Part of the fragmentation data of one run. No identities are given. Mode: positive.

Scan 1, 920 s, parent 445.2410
main peaks, over 10%: 428.2618; 427.2413; 302.1845; 301.1790; 283.1803; 217.0843; 207.0654; 193.0845; 127.0765; 109.1013; 109.0653; 81.0698 | other peaks, up to 10%: 429.2401; 320.2390; 319.2051; 301.2679; 276.0941; 231.1045; 219.0940; 209.1223; 203.1967; 203.0992; 175.0810; 110.0667; 69.0711; 67.0535

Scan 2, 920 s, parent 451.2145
main peaks, over 10%: 433.2217; 391.2092; 374.2054; 373.2007; 331.1910; 314.1830; 313.1800; 257.1181; 221.0811; 203.0714 | other peaks, up to 10%: 375.2098; 332.1967; 295.1707; 287.1984; 271.1587; 247.0956; 245.1178; 243.1297; 235.0943; 229.0873; 222.0853; 219.0645; 217.0852; 207.0666; 205.0838; 201.0549; 189.0579

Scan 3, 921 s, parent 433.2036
main peaks, over 10%: 391.1942; 373.1936; 331.1930; 313.1771; 271.1357; 257.1204; 231.1011; 229.0875; 221.0815; 217.0878; 205.0845; 203.0700; 189.0582; 95.0874 | other peaks, up to 10%: 391.2770; 374.1972; 332.2042; 314.1949; 295.1729; 285.1912; 275.1338; 259.1213; 258.1179; 245.1508; 243.1430; 243.1016; 231.1314; 230.0829; 219.0607; 215.0963; 207.0668; 204.1073; 201.1067; 171.0953; 119.0847; 69.0692

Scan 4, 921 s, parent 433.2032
main peaks, over 10%: 391.2068; 373.2060; 331.1939; 314.1841; 313.1779; 295.1663; 271.1792; 257.1140; 243.1337; 231.1030; 229.1218; 229.0845; 221.0803; 217.0847; 205.0815; 204.0740; 203.0711; 189.0526; 109.1031; 95.0863 | other peaks, up to 10%: 374.2017; 332.1994; 287.2056; 285.1840; 258.1250; 246.1287; 245.1189; 235.0914; 233.0802; 222.0843; 215.0971; 215.0791; 207.0616; 201.0941; 201.0569; 69.0684

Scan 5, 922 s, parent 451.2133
main peaks, over 10%: 391.2111; 374.2064; 373.2011; 331.1907; 314.1830; 313.1802; 257.1173; 221.0814; 203.0705 | other peaks, up to 10%: 433.2182; 392.2129; 375.2058; 332.1951; 295.1700; 287.2002; 285.1837; 275.1285; 271.1659; 247.0970; 245.1180; 243.1314; 243.1046; 235.0956; 231.1029; 229.0866; 222.0848; 219.0665; 217.0863; 207.0654; 205.0853; 201.0558

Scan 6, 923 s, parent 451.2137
main peaks, over 10%: 391.2123; 374.2049; 373.2016; 331.1901; 314.1841; 313.1803; 257.1182; 221.0812; 203.0710 | other peaks, up to 10%: 433.2209; 392.2135; 332.1938; 295.1700; 285.1852; 271.1667; 247.0970; 243.1339; 243.1037; 235.0974; 229.0881; 222.0855; 219.0646; 217.0875; 207.0652; 205.0852

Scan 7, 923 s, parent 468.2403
main peaks, over 10%: 433.2241; 391.2145; 389.1985; 374.2044; 373.2018; 331.1915; 314.1807; 313.1810; 257.1149; 221.0795 | other peaks, up to 10%: 451.2371; 434.2231; 392.2162; 390.1999; 371.1868; 332.1922; 329.1734; 287.1965; 275.1339; 271.1783; 247.0965; 235.1068; 222.0858; 219.0635; 217.0838; 207.0638; 205.0859; 203.0685

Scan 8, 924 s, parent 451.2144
main peaks, over 10%: 391.2126; 374.2048; 373.2006; 331.1905; 314.1835; 313.1803; 257.1182; 221.0814; 203.0710 | other peaks, up to 10%: 433.2225; 392.2131; 332.1932; 295.1693; 287.2009; 275.1278; 271.1666; 247.0962; 243.1362; 243.1048; 229.0857; 222.0849; 219.0647; 217.0867; 207.0650; 205.0848

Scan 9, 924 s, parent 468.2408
main peaks, over 10%: 434.2262; 433.2242; 391.2097; 389.1972; 374.2029; 373.2005; 331.1899; 313.1790; 221.0811 | other peaks, up to 10%: 452.2426; 451.2256; 392.2169; 390.2115; 375.2034; 332.2038; 329.1731; 314.1824; 287.2001; 285.1905; 275.1227; 271.1632; 257.1154; 247.0892; 243.0952; 233.0825; 229.0877; 222.0848; 219.0628; 207.0665; 203.0736

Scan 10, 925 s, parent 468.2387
main peaks, over 10%: 433.2224; 391.2092; 389.1987; 374.2032; 373.1991; 331.1905; 313.1795; 221.0809 | other peaks, up to 10%: 451.2419; 434.2278; 392.2184; 390.2034; 375.2097; 332.1942; 329.1687; 314.1823; 287.1929; 257.1153; 247.0973; 231.0988; 222.0829; 219.0616; 207.0664; 203.0740

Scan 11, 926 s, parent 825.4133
main peaks, over 10%: 452.2408; 451.2334; 434.2221; 433.2243; 391.2084; 374.2084; 373.1992 | other peaks, up to 10%: 611.7460; 453.2535; 435.2197; 392.1970; 376.2550; 375.2154; 359.2361

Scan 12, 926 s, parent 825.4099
main peaks, over 10%: 452.2337; 451.2329; 434.2265; 433.2217; 391.2097; 373.2051 | other peaks, up to 10%: 453.2303; 451.3765; 450.2637; 449.2580; 435.2296; 432.2321; 431.2376; 392.2329; 374.2051; 359.2047; 331.1881; 281.1774; 221.0807; 206.0533

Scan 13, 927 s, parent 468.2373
main peaks, over 10%: 434.2253; 433.2237; 391.2094; 374.2052; 373.2006; 331.1949; 314.1832; 313.1787; 221.0807 | other peaks, up to 10%: 451.2308; 392.2161; 390.2134; 389.1970; 375.2203; 358.1861; 332.1933; 275.1281; 271.1526; 257.1194; 247.1033; 229.0841; 222.0814; 219.0689; 207.0640; 205.0872; 203.0686

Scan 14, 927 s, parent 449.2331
main peaks, over 10%: 391.2102; 374.2046; 373.2011; 331.1895; 313.1800; 257.1181; 221.0807; 203.0711 | other peaks, up to 10%: 433.2213; 332.1934; 314.1832; 297.1852; 295.1650; 287.1980; 285.1852; 275.1260; 247.0984; 243.1329; 243.1047; 231.1016; 229.0860; 222.0844; 219.0648; 207.0654; 205.0873; 109.1011

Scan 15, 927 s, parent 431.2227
main peaks, over 10%: 391.2086; 373.1974; 331.1892; 315.2045; 313.1781; 297.1861; 271.1840; 257.1162; 243.1345; 243.0978; 231.1289; 229.0868; 221.0842; 207.0625; 205.0846; 203.0702; 95.0857 | other peaks, up to 10%: 374.2273; 314.1758; 313.2739; 285.1859; 271.1301; 253.1205; 247.0981; 235.0956; 233.0768; 225.1208; 219.0574; 217.0849; 204.0696; 189.0541; 175.0765; 171.0769; 161.0568; 157.0627; 109.1012

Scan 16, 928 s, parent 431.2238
main peaks, over 10%: 391.2058; 373.1985; 331.1914; 313.1769; 269.1927; 257.1195; 243.1091; 229.0861; 221.0827; 217.0847; 207.0666; 205.0854; 203.0692; 201.0509; 189.0907; 187.0729; 109.1010 | other peaks, up to 10%: 374.2130; 332.1716; 297.1805; 285.1948; 271.1616; 267.1750; 253.1512; 247.0969; 245.1172; 233.0851; 231.1061; 222.0823; 217.1305; 215.1050; 206.0954; 204.0768; 189.0599; 69.0701; 67.0537

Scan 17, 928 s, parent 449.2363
main peaks, over 10%: 433.2261; 391.2096; 374.2040; 373.2015; 331.1904; 313.1795; 257.1158; 221.0817; 203.0708 | other peaks, up to 10%: 357.2106; 332.1940; 315.1925; 314.1826; 297.1834; 295.1685; 287.1980; 285.1859; 275.1287; 271.1661; 247.0972; 245.1157; 243.1288; 235.1000; 233.0812; 231.1332; 231.1014; 229.0870; 219.0636; 217.0844; 207.0645; 205.0861

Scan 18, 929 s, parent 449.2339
main peaks, over 10%: 391.2112; 374.2024; 373.2013; 331.1898; 313.1787; 257.1178; 221.0808; 205.0861; 203.0707 | other peaks, up to 10%: 433.2231; 357.2029; 332.1973; 315.1937; 314.1850; 298.1894; 297.1835; 295.1659; 287.2045; 285.1834; 275.1260; 271.1643; 269.1930; 247.0987; 245.1170; 243.1287; 235.0955; 231.1085; 229.1191; 229.0893; 227.1400; 222.0806; 219.0632; 207.0653; 201.0575; 109.0991

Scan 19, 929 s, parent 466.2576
main peaks, over 10%: 451.2372; 433.2200; 391.2100; 389.1956; 374.2066; 373.2007; 357.2130; 331.1912; 313.1791; 297.1932; 221.0839; 207.0680; 205.0889 | other peaks, up to 10%: 449.2441; 434.2320; 431.2392; 375.2205; 371.1871; 358.2075; 332.1928; 327.1610; 316.2007; 315.1924; 314.1853; 311.1608; 298.1835; 279.1693; 271.1605; 257.1165; 247.1002; 241.1187; 231.1380; 229.1290; 219.0971; 219.0657; 203.0685

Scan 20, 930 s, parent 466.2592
main peaks, over 10%: 433.2199; 391.2128; 375.2113; 374.2104; 373.1989; 357.2026; 331.1936; 313.1811; 297.1855; 221.0816; 205.0857 | other peaks, up to 10%: 451.2298; 434.2157; 431.2353; 389.1947; 358.2056; 315.1875; 314.1805; 311.1603; 299.1929; 298.1820; 287.2119; 271.1208; 257.1162; 242.1230; 241.1239; 231.1000; 219.0654; 217.0847; 216.1148; 207.0665; 206.0959; 203.0693; 191.0652; 189.0964; 147.0415

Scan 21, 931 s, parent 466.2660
main peaks, over 10%: 451.2296; 433.2211; 391.2068; 389.1987; 374.2055; 373.1995; 357.2041; 331.1905; 313.1795; 297.1820; 221.0825; 203.0716 | other peaks, up to 10%: 434.2290; 433.3612; 431.2339; 387.1830; 375.2278; 371.1857; 332.1830; 315.1917; 311.1703; 301.1790; 287.2060; 275.1280; 261.1095; 257.1595; 245.1175; 241.1572; 226.1391; 219.0656; 206.0919; 205.0838; 193.0831; 191.0668; 189.0961; 109.1053

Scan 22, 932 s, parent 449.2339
main peaks, over 10%: 433.2219; 391.2105; 374.2020; 373.2013; 331.1923; 314.1834; 313.1789; 257.1199; 231.1000; 221.0812; 207.0639; 205.0869; 203.0690; 83.0501 | other peaks, up to 10%: 392.2332; 357.2021; 332.2176; 298.1923; 297.1881; 295.1752; 287.2021; 285.1840; 271.1636; 259.1318; 247.0945; 245.1235; 243.1074; 235.0945; 233.0830; 229.1228; 229.0847; 227.1340; 222.0881; 219.0681; 217.0828; 191.0731

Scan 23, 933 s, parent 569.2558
main peaks, over 10%: 178.0583; 177.0551; 163.0404 | other peaks, up to 10%: 145.0286

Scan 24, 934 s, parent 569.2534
main peaks, over 10%: 178.0586; 177.0547; 163.0396 | other peaks, up to 10%: 145.0287

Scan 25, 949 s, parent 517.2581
main peaks, over 10%: 331.1890; 313.1841; 109.0651; 81.0715 | other peaks, up to 10%: 389.1967; 247.1049; 221.0915; 205.0956; 203.0807; 110.0666; 79.0541

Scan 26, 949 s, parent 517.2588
main peaks, over 10%: 221.0811; 110.0664; 109.0651; 81.0696 | other peaks, up to 10%: 439.2338; 373.2619; 373.2033; 333.2046; 331.1861; 314.1811; 313.1861; 203.0717; 82.0746; 79.0548

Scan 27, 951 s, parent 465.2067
main peaks, over 10%: 301.1751; 231.0997; 221.0818; 217.0860; 165.0547; 147.0448 | other peaks, up to 10%: 447.2988; 373.1979; 331.1816; 319.2039; 302.1859; 299.1316; 284.2155; 209.0948; 193.0858; 191.0767; 187.0814; 181.0505; 163.0412; 148.0445; 109.0992; 83.0818

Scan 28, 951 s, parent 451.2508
main peaks, over 10%: 415.2480; 349.2023; 332.1975; 331.1894; 314.1873; 313.1779; 257.1220; 222.0835; 221.0824; 207.0633; 203.0717; 85.0646 | other peaks, up to 10%: 433.3048; 433.2472; 416.2570; 373.1938; 289.1670; 287.2090; 275.1323; 271.1728; 247.1011; 243.1274; 243.0919; 235.0935; 231.1024; 229.0768; 219.0645; 217.0780; 205.0856; 201.0552; 181.0448; 109.0964; 105.0317; 103.0746; 97.1046; 86.0675

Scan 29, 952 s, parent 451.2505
main peaks, over 10%: 415.2501; 349.1992; 332.1976; 331.1904; 314.1788; 313.1798; 247.0939; 222.0858; 221.0800; 207.0635; 203.0693; 85.0647 | other peaks, up to 10%: 434.2677; 433.2564; 416.2491; 373.1938; 333.2063; 314.2770; 288.1982; 287.2009; 285.1827; 275.1289; 257.1191; 243.1379; 243.0970; 235.0968; 233.0759; 231.1307; 229.0858; 219.0673; 217.1155; 205.0823; 201.0543; 181.0496; 105.0333; 103.0747

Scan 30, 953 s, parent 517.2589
main peaks, over 10%: 313.1817; 109.0652; 81.0703 | other peaks, up to 10%: 439.2546; 331.1873; 221.0800; 203.0738; 110.0700; 79.0536

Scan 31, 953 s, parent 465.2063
main peaks, over 10%: 301.1811; 231.0996; 217.0848; 193.0855; 165.0551; 148.0465; 147.0435 | other peaks, up to 10%: 431.2555; 331.1899; 319.1857; 313.1896; 302.1812; 283.1617; 221.0756; 219.1026; 119.0515; 109.1019; 85.0676

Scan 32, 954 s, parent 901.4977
main peaks, over 10%: 452.2681; 451.2703; 434.2573; 433.2588; 415.2476 | other peaks, up to 10%: 449.2820; 435.2578; 433.3827; 416.2531; 331.1888

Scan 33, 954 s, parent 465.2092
main peaks, over 10%: 331.1924; 301.1791; 165.0540; 147.0447 | other peaks, up to 10%: 433.2647; 432.2502; 431.2379; 319.2515; 319.1910; 313.1900; 302.1788; 231.0970; 221.0801; 217.0893; 207.0562; 205.0835; 201.0928; 193.0858; 191.0673; 149.0487; 148.0476; 119.0525; 109.1015; 97.0621; 67.0530

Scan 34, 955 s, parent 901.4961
main peaks, over 10%: 452.2717; 451.2669; 434.2610; 433.2589; 415.2505 | other peaks, up to 10%: 453.2671; 435.2698; 416.2574; 349.2070; 331.1969; 221.0842

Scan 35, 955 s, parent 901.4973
main peaks, over 10%: 452.2700; 451.2686; 434.2649; 433.2576; 415.2463 | other peaks, up to 10%: 449.2846; 435.3103; 416.2526; 349.1984; 331.1969; 221.0844

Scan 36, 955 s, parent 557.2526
main peaks, over 10%: 479.2397; 391.1990; 373.1992; 369.1362; 332.2116; 331.1898; 314.1848; 313.1793; 221.0819; 207.0652; 203.0725; 193.0460; 107.0504 | other peaks, up to 10%: 538.8336; 480.4204; 480.2385; 456.9275; 374.1882; 369.2026; 315.1824; 313.2805; 257.1169; 245.1165; 231.0945; 222.0828; 201.0505; 177.0524; 163.0444; 149.0626; 147.0409

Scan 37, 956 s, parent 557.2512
main peaks, over 10%: 480.2395; 479.2426; 373.2008; 331.1879; 314.1848; 313.1771; 221.0798; 203.0707; 107.0492 | other peaks, up to 10%: 481.2395; 391.3836; 391.2057; 374.2005; 370.1492; 369.1320; 356.1148; 332.2038; 331.3057; 287.1888; 261.1230; 247.0978; 222.0867; 215.0700; 207.0628; 201.0894; 193.0479; 177.0544; 163.0389; 147.0454; 111.1167; 69.0690

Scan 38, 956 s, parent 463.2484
main peaks, over 10%: 427.2513; 332.2180; 331.1911; 314.1815; 313.1776; 301.1800; 287.2046; 231.1002; 221.0824; 217.0876; 203.0711; 147.0443; 115.0764; 97.0656 | other peaks, up to 10%: 428.2713; 409.2372; 353.1871; 349.1906; 329.1726; 317.1245; 314.2380; 257.1196; 249.1151; 247.0971; 245.1297; 235.0964; 233.0738; 222.0813; 215.0694; 207.0822; 205.0850; 189.0495; 182.0823; 163.0332; 109.1055; 69.0719

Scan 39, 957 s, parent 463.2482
main peaks, over 10%: 427.2487; 332.1974; 331.1895; 314.1800; 313.1791; 301.1875; 287.1959; 257.1166; 221.0820; 207.0617; 203.0707; 147.0448; 115.0761; 97.0649; 69.0702 | other peaks, up to 10%: 431.2510; 349.1985; 331.2796; 315.1913; 247.0942; 235.1043; 231.1399; 229.0865; 222.0829; 219.0735; 218.0882; 217.0777; 205.0996; 204.1060; 204.0706; 201.0899; 189.0553; 177.1167; 177.0845; 165.0584; 109.0993

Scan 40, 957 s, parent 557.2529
main peaks, over 10%: 480.2466; 479.2375; 373.2018; 369.1372; 332.1924; 331.1869; 314.1864; 313.1807; 221.0812; 203.0691; 177.0550; 107.0489 | other peaks, up to 10%: 481.2428; 391.2136; 383.1575; 374.2011; 333.1920; 315.1891; 295.1621; 285.1876; 275.1422; 271.1737; 271.1353; 257.1157; 247.0974; 243.1298; 229.0870; 222.0894; 219.0661; 207.0595; 205.1081; 193.0483; 189.0460; 178.0619; 163.0370; 147.0429

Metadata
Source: Eremophila papillata
Acquired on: micrOTOF-Q II
Material: leaf extract
Phylogenetic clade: h14
Setting: eremean
Study: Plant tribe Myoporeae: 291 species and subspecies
